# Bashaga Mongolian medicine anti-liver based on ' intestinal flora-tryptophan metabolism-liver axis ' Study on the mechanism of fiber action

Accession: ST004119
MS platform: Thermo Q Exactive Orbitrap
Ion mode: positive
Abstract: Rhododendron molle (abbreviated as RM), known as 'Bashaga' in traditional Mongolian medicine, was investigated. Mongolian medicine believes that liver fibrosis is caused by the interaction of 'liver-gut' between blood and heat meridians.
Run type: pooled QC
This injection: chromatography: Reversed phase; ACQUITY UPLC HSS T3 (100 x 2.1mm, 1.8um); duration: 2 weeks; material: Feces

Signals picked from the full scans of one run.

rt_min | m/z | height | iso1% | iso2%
7.07 | 200.201 | 2.3e5 | - | -
7.07 | 102.128 | 1.7e5 | - | -
7.07 | 130.164 | 1.6e5 | - | -
7.11 | 496.340 | 1.9e6 | - | -
7.11 | 358.368 | 8.9e5 | - | -
7.11 | 484.267 | 8.6e5 | - | -
7.11 | 401.288 | 4.2e5 | - | -
7.15 | 459.348 | 1.3e6 | 38 | -
7.15 | 493.293 | 1.2e6 | 29 | -
7.15 | 339.290 | 9.5e5 | - | -
7.15 | 466.336 | 8.8e5 | - | -
7.15 | 386.327 | 2.4e5 | - | -
7.15 | 441.301 | 1.7e5 | - | -
7.18 | 124.087 | 1.5e6 | - | -
7.18 | 326.378 | 5.2e5 | - | -
7.18 | 485.249 | 4.2e5 | - | -
7.18 | 200.228 | 3.8e5 | - | -
7.18 | 512.307 | 3.3e5 | - | -
7.18 | 489.320 | 2.5e5 | - | -
7.18 | 547.361 | 1.5e5 | - | -
7.22 | 644.422 | 2.2e6 | 29 | -
7.22 | 381.315 | 1.8e6 | 36 | -
7.22 | 255.232 | 1.3e6 | - | -
7.22 | 219.175 | 1.3e6 | - | -
7.22 | 237.222 | 1.3e6 | - | -
7.22 | 399.326 | 1.3e6 | - | -
7.22 | 165.091 | 9.5e5 | - | -
7.22 | 409.347 | 9.4e5 | 36 | -
7.22 | 318.706 | 8.7e5 | - | -
7.22 | 207.175 | 8.2e5 | - | -
7.22 | 149.133 | 7.1e5 | - | -
7.22 | 263.201 | 7.0e5 | - | -
7.22 | 189.164 | 6.7e5 | - | -
7.22 | 201.164 | 6.7e5 | - | -
7.22 | 665.460 | 6.3e5 | - | -
7.22 | 219.211 | 6.3e5 | - | -
7.22 | 331.263 | 6.1e5 | - | -
7.22 | 400.330 | 5.6e5 | - | -
7.22 | 203.180 | 5.4e5 | - | -
7.22 | 404.283 | 5.0e5 | - | -
7.22 | 215.180 | 4.7e5 | - | -
7.22 | 245.190 | 4.5e5 | - | -
7.22 | 195.175 | 4.4e5 | - | -
7.22 | 135.117 | 4.2e5 | - | -
7.22 | 205.159 | 3.9e5 | - | -
7.22 | 193.159 | 3.6e5 | - | -
7.22 | 233.190 | 3.5e5 | - | -
7.22 | 890.495 | 3.3e5 | 55 | -
7.22 | 159.117 | 3.2e5 | - | -
7.22 | 314.342 | 3.1e5 | - | -
7.22 | 249.185 | 2.9e5 | - | -
7.22 | 147.117 | 2.9e5 | - | -
7.22 | 151.112 | 2.5e5 | - | -
7.22 | 145.101 | 2.2e5 | - | -
7.22 | 649.377 | 2.2e5 | - | -
7.22 | 273.222 | 2.1e5 | - | -
7.22 | 291.232 | 2.1e5 | - | -
7.22 | 191.180 | 2.1e5 | - | -
7.22 | 139.112 | 1.9e5 | - | -
7.22 | 552.403 | 1.8e5 | - | -
7.22 | 289.216 | 1.8e5 | - | -
7.22 | 501.356 | 1.5e5 | - | -
7.26 | 275.123 | 1.8e6 | 23 | -
7.26 | 267.137 | 9.6e5 | - | -
7.26 | 296.637 | 8.6e5 | - | -
7.26 | 348.230 | 7.9e5 | - | -
7.26 | 347.222 | 7.8e5 | - | -
7.26 | 113.572 | 7.5e5 | - | -
7.26 | 276.123 | 7.3e5 | - | -
7.26 | 295.636 | 6.1e5 | - | -
7.26 | 282.279 | 5.9e5 | - | -
7.26 | 510.213 | 4.0e5 | - | -
7.26 | 287.650 | 3.9e5 | - | -
7.26 | 551.240 | 3.7e5 | - | -
7.26 | 333.243 | 3.2e5 | - | -
7.26 | 506.198 | 3.2e5 | - | -
7.26 | 504.308 | 3.0e5 | - | -
7.29 | 277.216 | 1.6e6 | 20 | -
7.29 | 333.204 | 8.3e5 | - | -
7.29 | 683.507 | 5.1e5 | - | -
7.29 | 311.222 | 3.8e5 | - | -
7.29 | 197.154 | 3.5e5 | - | -
7.29 | 296.230 | 2.0e5 | - | -
7.29 | 601.312 | 1.6e5 | - | -
7.33 | 728.406 | 6.2e5 | - | -
7.33 | 183.175 | 4.4e5 | - | -
7.33 | 407.295 | 2.6e5 | - | -
7.33 | 746.490 | 2.4e5 | - | -
7.33 | 188.001 | 1.9e5 | - | -
7.33 | 469.329 | 1.7e5 | - | -
7.33 | 125.965 | 1.6e5 | - | -
7.33 | 253.217 | 1.6e5 | - | -
7.37 | 658.401 | 2.1e6 | 37 | -
7.37 | 275.201 | 6.7e5 | - | -
7.37 | 325.238 | 6.5e5 | - | -
7.37 | 417.337 | 5.0e5 | - | -
7.37 | 663.356 | 4.4e5 | - | -
7.37 | 385.347 | 4.0e5 | - | -
7.37 | 291.196 | 3.3e5 | - | -
7.37 | 331.207 | 2.9e5 | - | -
7.37 | 309.206 | 2.9e5 | - | -
7.37 | 307.227 | 2.6e5 | - | -
7.37 | 256.235 | 1.9e5 | - | -
7.40 | 296.146 | 7.4e5 | - | -
7.40 | 481.313 | 4.0e5 | - | -
7.40 | 310.238 | 2.7e5 | - | -
7.40 | 200.224 | 1.5e5 | - | -
7.44 | 349.235 | 7.0e5 | - | -
7.48 | 110.522 | 2.4e6 | - | -
7.48 | 109.023 | 1.7e6 | 9 | -
7.48 | 141.959 | 8.0e5 | - | -
7.48 | 309.243 | 4.9e5 | - | -
7.48 | 112.520 | 4.4e5 | - | -
7.48 | 110.519 | 3.7e5 | - | -
7.48 | 199.976 | 3.6e5 | - | -
7.48 | 473.326 | 3.4e5 | - | -
7.48 | 108.023 | 2.8e5 | - | -
7.48 | 180.990 | 2.2e5 | - | -
7.48 | 162.055 | 2.2e5 | - | -
7.51 | 329.269 | 2.1e6 | 22 | -
7.51 | 351.251 | 1.5e6 | 19 | -
7.51 | 311.258 | 1.5e6 | - | -
7.51 | 465.166 | 1.4e6 | - | -
7.51 | 297.243 | 9.2e5 | 21 | -
7.51 | 293.248 | 8.1e5 | 24 | -
7.51 | 460.210 | 6.6e5 | - | -
7.51 | 491.275 | 6.4e5 | 27 | -
7.51 | 488.242 | 4.9e5 | - | -
7.51 | 729.410 | 2.7e5 | - | -
7.51 | 126.055 | 2.5e5 | - | -
7.51 | 300.272 | 1.9e5 | - | -
7.55 | 313.274 | 2.4e6 | 23 | -
7.55 | 428.374 | 1.7e6 | 34 | -
7.55 | 459.347 | 1.4e6 | - | -
7.55 | 401.342 | 1.1e6 | 31 | -
7.55 | 295.264 | 1.1e6 | - | -
7.55 | 415.321 | 1.0e6 | 35 | -
7.55 | 261.222 | 8.4e5 | - | -
7.55 | 370.295 | 6.2e5 | - | -
7.55 | 383.331 | 5.3e5 | 25 | -
7.55 | 556.370 | 5.0e5 | - | -
7.55 | 200.228 | 4.9e5 | - | -
7.55 | 661.525 | 3.7e5 | 33 | -
7.55 | 243.211 | 2.9e5 | - | -
7.55 | 413.342 | 2.7e5 | - | -
7.55 | 454.390 | 2.6e5 | - | -
7.55 | 130.154 | 2.3e5 | - | -
7.55 | 919.568 | 2.1e5 | 107 | -
7.55 | 483.308 | 1.9e5 | - | -
7.55 | 140.951 | 1.9e5 | - | -
7.55 | 397.296 | 1.8e5 | - | -
7.55 | 461.326 | 1.7e5 | - | -
7.55 | 167.999 | 1.6e5 | - | -
7.55 | 214.217 | 1.6e5 | - | -
7.55 | 102.128 | 1.6e5 | - | -
7.55 | 309.189 | 1.6e5 | - | -
7.55 | 256.300 | 1.5e5 | - | -
7.55 | 487.377 | 1.5e5 | - | -
7.55 | 587.384 | 1.5e5 | - | -
7.58 | 152.995 | 1.5e6 | - | -
7.58 | 138.996 | 1.3e6 | - | -
7.58 | 153.011 | 7.5e5 | - | -
7.58 | 431.313 | 7.3e5 | 22 | -
7.58 | 111.985 | 5.2e5 | - | -
7.58 | 411.363 | 5.1e5 | 34 | -
7.58 | 155.991 | 4.5e5 | - | -
7.58 | 130.967 | 3.9e5 | - | -
7.58 | 111.969 | 3.8e5 | - | -
7.58 | 166.991 | 3.7e5 | - | -
7.58 | 229.144 | 3.3e5 | - | -
7.58 | 167.982 | 3.0e5 | - | -
7.58 | 117.960 | 2.8e5 | - | -
7.58 | 253.180 | 2.7e5 | - | -
7.58 | 189.128 | 2.5e5 | - | -
7.58 | 193.007 | 2.1e5 | - | -
7.58 | 166.983 | 2.1e5 | - | -
7.58 | 409.236 | 2.0e5 | - | -
7.58 | 428.324 | 1.5e5 | - | -
7.62 | 455.352 | 8.2e5 | - | -
7.62 | 545.405 | 7.3e5 | - | -
7.62 | 320.105 | 5.5e5 | - | -
7.62 | 483.345 | 3.5e5 | 31 | -
7.62 | 471.310 | 3.1e5 | - | -
7.62 | 233.154 | 2.0e5 | - | -
7.62 | 509.325 | 1.9e5 | - | -
7.66 | 439.321 | 1.9e6 | 26 | -
7.66 | 554.421 | 1.0e6 | 35 | -
7.66 | 144.066 | 8.3e5 | - | -
7.66 | 659.354 | 6.3e5 | 37 | -
7.66 | 626.366 | 5.0e5 | - | -
7.66 | 502.291 | 4.7e5 | - | -
7.66 | 493.293 | 4.7e5 | - | -
7.66 | 331.285 | 4.1e5 | - | -
7.66 | 389.249 | 3.5e5 | - | -
7.66 | 360.228 | 3.2e5 | - | -
7.66 | 948.538 | 2.4e5 | - | -
7.66 | 477.320 | 2.3e5 | - | -
7.66 | 130.164 | 2.2e5 | - | -
7.66 | 481.330 | 2.0e5 | - | -
7.66 | 447.348 | 1.9e5 | - | -
7.66 | 265.253 | 1.6e5 | - | -
7.66 | 485.325 | 1.6e5 | - | -
7.66 | 412.255 | 1.6e5 | - | -
7.66 | 772.432 | 1.5e5 | - | -
7.66 | 144.139 | 1.4e5 | - | -
7.66 | 528.317 | 1.4e5 | - | -
7.69 | 333.204 | 7.8e5 | - | -
7.69 | 321.243 | 5.4e5 | - | -
7.69 | 355.263 | 5.0e5 | - | -
7.69 | 543.292 | 4.3e5 | - | -
7.69 | 344.353 | 3.6e5 | - | -
7.69 | 565.274 | 2.1e5 | - | -
7.69 | 383.295 | 1.9e5 | - | -
7.69 | 296.267 | 1.9e5 | - | -
7.73 | 441.373 | 5.3e5 | 38 | -
7.73 | 501.304 | 4.3e5 | - | -
7.77 | 271.227 | 1.7e6 | - | -
7.77 | 245.190 | 6.3e5 | - | -
7.77 | 225.222 | 3.8e5 | - | -
7.77 | 385.347 | 3.3e5 | - | -
7.80 | 205.159 | 1.9e6 | - | -
7.80 | 544.338 | 1.7e6 | 35 | -
7.80 | 441.337 | 1.5e6 | 29 | -
7.80 | 193.159 | 1.5e6 | 15 | -
7.80 | 359.295 | 1.2e6 | - | -
7.80 | 485.363 | 1.1e6 | 33 | -
7.80 | 233.190 | 1.1e6 | - | -
7.80 | 255.232 | 1.1e6 | - | -
7.80 | 177.164 | 1.0e6 | - | -
7.80 | 175.148 | 9.9e5 | - | -
7.80 | 237.222 | 9.9e5 | - | -
7.80 | 189.164 | 9.9e5 | - | -
7.80 | 391.336 | 9.5e5 | - | -
7.80 | 219.175 | 7.9e5 | - | -
7.80 | 203.180 | 7.7e5 | - | -
7.80 | 201.164 | 7.2e5 | - | -
7.80 | 187.148 | 7.1e5 | - | -
7.80 | 337.274 | 7.0e5 | - | -
7.80 | 221.190 | 6.7e5 | - | -
7.80 | 411.326 | 6.6e5 | - | -
7.80 | 215.180 | 6.4e5 | - | -
7.80 | 313.253 | 4.2e5 | - | -
7.80 | 173.133 | 3.8e5 | - | -
7.80 | 121.102 | 3.8e5 | - | -
7.80 | 145.101 | 3.8e5 | - | -
7.80 | 288.641 | 3.7e5 | - | -
7.80 | 247.206 | 3.7e5 | - | -
7.80 | 219.211 | 3.4e5 | - | -
7.80 | 217.195 | 3.2e5 | - | -
7.80 | 191.180 | 3.1e5 | - | -
7.80 | 327.268 | 3.1e5 | - | -
7.80 | 473.309 | 3.0e5 | - | -
7.80 | 253.216 | 2.4e5 | - | -
7.80 | 235.206 | 2.3e5 | - | -
7.80 | 131.086 | 2.2e5 | - | -
7.80 | 177.128 | 1.9e5 | - | -
7.80 | 405.300 | 1.7e5 | - | -
7.80 | 507.369 | 1.6e5 | - | -
7.80 | 101.509 | 1.6e5 | - | -
7.84 | 716.443 | 1.9e6 | 33 | -
7.84 | 480.345 | 1.3e6 | - | -
7.84 | 415.304 | 1.0e6 | - | -
7.84 | 599.395 | 1.0e6 | - | -
7.84 | 702.463 | 9.9e5 | 44 | -
7.84 | 407.331 | 9.4e5 | 28 | -
7.84 | 466.369 | 9.1e5 | - | -
7.84 | 112.520 | 6.8e5 | - | -
7.84 | 539.319 | 6.3e5 | - | -
7.84 | 259.206 | 5.8e5 | - | -
7.84 | 647.450 | 5.4e5 | - | -
7.84 | 786.448 | 4.9e5 | 40 | -
7.84 | 231.175 | 4.6e5 | - | -
7.84 | 721.398 | 4.1e5 | - | -
7.84 | 221.154 | 3.8e5 | - | -
7.84 | 119.086 | 3.8e5 | - | -
7.84 | 159.117 | 3.5e5 | - | -
7.84 | 429.337 | 3.3e5 | - | -
7.84 | 513.356 | 3.3e5 | - | -
7.84 | 464.289 | 3.0e5 | - | -
7.84 | 487.341 | 2.9e5 | - | -
7.84 | 148.133 | 2.7e5 | - | -
7.84 | 326.288 | 2.6e5 | - | -
7.84 | 515.372 | 2.5e5 | - | -
7.84 | 515.336 | 2.4e5 | - | -
7.84 | 475.342 | 2.3e5 | - | -
7.84 | 433.332 | 2.2e5 | - | -
7.84 | 791.403 | 2.0e5 | - | -
7.84 | 804.532 | 2.0e5 | - | -
7.84 | 354.932 | 1.9e5 | - | -
7.84 | 573.318 | 1.8e5 | - | -
7.84 | 213.164 | 1.7e5 | - | -
7.84 | 411.215 | 1.5e5 | - | -
7.84 | 681.336 | 1.5e5 | - | -
7.84 | 203.143 | 1.5e5 | - | -
7.84 | 495.309 | 1.5e5 | - | -
7.84 | 329.248 | 1.4e5 | - | -
7.87 | 249.185 | 2.1e6 | 13 | -
7.87 | 482.361 | 1.1e6 | - | -
7.87 | 337.238 | 1.0e6 | - | -
7.87 | 267.232 | 4.5e5 | - | -
7.87 | 312.363 | 3.6e5 | - | -
7.87 | 373.274 | 3.2e5 | - | -
7.87 | 407.316 | 3.1e5 | - | -
7.87 | 389.269 | 1.8e5 | - | -
7.87 | 465.358 | 1.7e5 | - | -
7.87 | 151.076 | 1.7e5 | - | -
7.87 | 279.223 | 1.6e5 | - | -
7.87 | 191.107 | 1.6e5 | - | -
7.87 | 395.293 | 1.6e5 | - | -
7.87 | 301.216 | 1.6e5 | - | -
7.91 | 608.431 | 1.4e6 | - | -
7.91 | 265.180 | 2.9e5 | - | -
7.91 | 360.729 | 1.6e5 | - | -
7.91 | 181.978 | 1.4e5 | - | -
7.94 | 440.359 | 3.9e5 | - | -
7.98 | 441.300 | 2.0e6 | 33 | -
7.98 | 455.316 | 7.1e5 | - | -
7.98 | 490.291 | 6.5e5 | - | -
7.98 | 396.332 | 4.8e5 | - | -
7.98 | 335.279 | 4.1e5 | - | -
7.98 | 313.235 | 2.7e5 | - | -
7.98 | 157.989 | 1.5e5 | - | -
8.02 | 353.178 | 2.0e6 | - | -
8.02 | 394.204 | 1.7e6 | 23 | 97
8.02 | 455.352 | 1.5e6 | 27 | -
8.02 | 179.143 | 1.1e6 | - | -
8.02 | 207.175 | 9.5e5 | - | -
8.02 | 161.133 | 8.6e5 | - | -
8.02 | 197.154 | 8.0e5 | - | -
8.02 | 163.148 | 7.1e5 | - | -
8.02 | 211.170 | 7.0e5 | - | -
8.02 | 133.101 | 6.7e5 | - | -
8.02 | 312.254 | 6.4e5 | - | -
8.02 | 111.117 | 6.0e5 | - | -
8.02 | 199.170 | 6.0e5 | - | -
8.02 | 185.154 | 5.9e5 | - | -
8.02 | 437.342 | 5.6e5 | 45 | -
8.02 | 167.143 | 5.3e5 | - | -
8.02 | 181.159 | 5.3e5 | - | -
8.02 | 183.138 | 5.2e5 | - | -
8.02 | 466.331 | 5.1e5 | - | -
8.02 | 135.117 | 5.0e5 | - | -
8.02 | 377.269 | 5.0e5 | - | -
8.02 | 221.227 | 4.9e5 | - | -
8.02 | 399.326 | 4.9e5 | - | -
8.02 | 169.123 | 4.0e5 | - | -
8.02 | 179.180 | 4.0e5 | - | -
8.02 | 367.336 | 4.0e5 | - | -
8.02 | 171.138 | 3.9e5 | - | -
8.02 | 153.128 | 3.6e5 | - | -
8.02 | 109.102 | 3.5e5 | - | -
8.02 | 327.290 | 3.2e5 | - | -
8.02 | 210.133 | 3.2e5 | - | -
8.02 | 139.112 | 3.2e5 | - | -
8.02 | 125.133 | 3.0e5 | - | -
8.02 | 143.107 | 2.3e5 | - | -
8.02 | 239.201 | 2.3e5 | - | -
8.02 | 105.070 | 2.2e5 | - | -
8.02 | 195.138 | 2.1e5 | - | -
8.02 | 141.091 | 2.0e5 | - | -
8.02 | 137.133 | 1.7e5 | - | -
8.05 | 330.264 | 2.2e6 | 18 | -
8.05 | 453.337 | 9.7e5 | - | -
8.05 | 149.133 | 7.6e5 | - | -
8.05 | 147.117 | 7.1e5 | - | -
8.05 | 165.128 | 6.4e5 | - | -
8.05 | 398.200 | 6.0e5 | - | -
8.05 | 225.185 | 6.0e5 | - | -
8.05 | 151.112 | 4.0e5 | - | -
8.05 | 309.242 | 3.8e5 | - | -
8.05 | 123.117 | 3.3e5 | - | -
8.05 | 157.123 | 3.0e5 | - | -
8.05 | 378.232 | 2.9e5 | - | -
8.05 | 394.182 | 2.7e5 | - | -
8.05 | 343.222 | 2.5e5 | - | -
8.05 | 165.164 | 2.3e5 | - | -
8.05 | 417.337 | 2.3e5 | - | -
8.05 | 155.107 | 2.0e5 | - | -
8.05 | 231.211 | 1.9e5 | - | -
8.05 | 445.369 | 1.9e5 | - | -
8.05 | 285.243 | 1.9e5 | - | -
8.05 | 137.096 | 1.9e5 | - | -
8.05 | 125.096 | 1.8e5 | - | -
8.05 | 392.173 | 1.6e5 | - | -
8.05 | 393.315 | 1.4e5 | - | -
8.09 | 351.251 | 1.7e6 | 20 | -
8.09 | 322.274 | 1.3e6 | 20 | -
8.09 | 586.416 | 9.0e5 | - | -
8.09 | 717.396 | 8.8e5 | 39 | -
8.09 | 631.359 | 4.3e5 | 35 | -
8.09 | 375.326 | 3.6e5 | - | -
8.09 | 520.265 | 3.6e5 | - | -
8.09 | 442.377 | 2.8e5 | - | -
8.09 | 439.245 | 2.5e5 | - | -
8.09 | 293.248 | 2.4e5 | - | -
8.09 | 739.377 | 2.3e5 | - | -
8.09 | 464.346 | 2.1e5 | - | -
8.09 | 690.404 | 1.8e5 | - | -
8.09 | 389.750 | 1.7e5 | - | -
8.09 | 114.128 | 1.6e5 | - | -
